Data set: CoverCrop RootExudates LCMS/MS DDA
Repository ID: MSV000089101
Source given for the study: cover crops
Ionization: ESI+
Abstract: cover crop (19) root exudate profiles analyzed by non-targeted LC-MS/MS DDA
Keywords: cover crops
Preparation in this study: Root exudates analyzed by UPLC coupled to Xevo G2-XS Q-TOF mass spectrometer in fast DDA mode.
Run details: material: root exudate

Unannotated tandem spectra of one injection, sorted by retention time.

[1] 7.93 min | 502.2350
strong (>30%): 209.1631 242.9102 287.0106 311.9525 342.7338 369.0962 401.3995 424.2337 427.2141 433.2418 434.0508 435.3332 448.1662 492.8972

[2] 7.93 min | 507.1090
strong (>30%): 205.0479 263.0861 263.0978 480.3077
medium (5-30%): 81.0765 173.0341 177.1145 249.1786 264.1000 271.1404 278.0801 344.3580 371.9514 375.2787

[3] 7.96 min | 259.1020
strong (>30%): 103.0628 118.9247 136.9372 142.0705 146.0689 147.0801 157.1024 159.1189 185.1438 187.0959 195.1191 198.0451 242.1014 244.0865

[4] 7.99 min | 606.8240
strong (>30%): 272.1419 394.7270 493.3133 523.3209 564.3221 596.0020 606.8174 606.8298
medium (5-30%): 270.1199 285.1534 315.1972 392.2028 478.2440 569.7462

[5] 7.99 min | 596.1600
strong (>30%): 207.0635 207.0714
medium (5-30%): 149.0269 208.0700 252.1952 317.2195 352.9955 361.1907 393.1989 411.1992 413.1235 414.1292 561.1365 562.1398

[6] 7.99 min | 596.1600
strong (>30%): 207.0650
medium (5-30%): 121.0363 149.0211 149.0295 150.0331 208.0667 287.6895 297.0402 355.0822 413.1255 432.9986 510.7188 529.2402
weak (<5%): 561.1468

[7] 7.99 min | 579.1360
strong (>30%): 149.0203 207.0615 207.0719
medium (5-30%): 121.0303 149.0310 167.0749 237.1109 245.0748 245.1303 354.9915 413.1277 413.1490 545.4105 573.2871

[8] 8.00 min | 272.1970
strong (>30%): 86.0203 142.0823 145.0627 159.0921 160.0844 171.1186 188.1569 203.0610 217.1642 228.1769 231.0905 253.1266 255.1251 272.2003

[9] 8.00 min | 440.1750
strong (>30%): 88.0572 97.1033 148.0436 167.0651 189.1669 196.1287 211.1074 242.0489 282.1635 329.0875 358.1309 378.1369 385.1496 440.1721

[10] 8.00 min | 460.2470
strong (>30%): 119.0883
medium (5-30%): 62.0452 91.0567 120.0865 129.0530 135.0860 251.1465 271.2161 310.9752 325.3033 339.0950 391.1328 421.2165 452.3175

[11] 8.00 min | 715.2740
strong (>30%): 437.1936
medium (5-30%): 411.2029 437.2178 438.1844 438.2032 529.2556 584.1090 678.8367
weak (<5%): 444.8305 558.1751 575.0249 575.1005 621.3221 635.2583

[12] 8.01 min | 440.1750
strong (>30%): 123.0201 153.0728 173.1124 249.1660 273.1956 288.1711 291.1361 294.9919 315.1143 316.8146 357.8204 359.1146 399.1698 406.0887
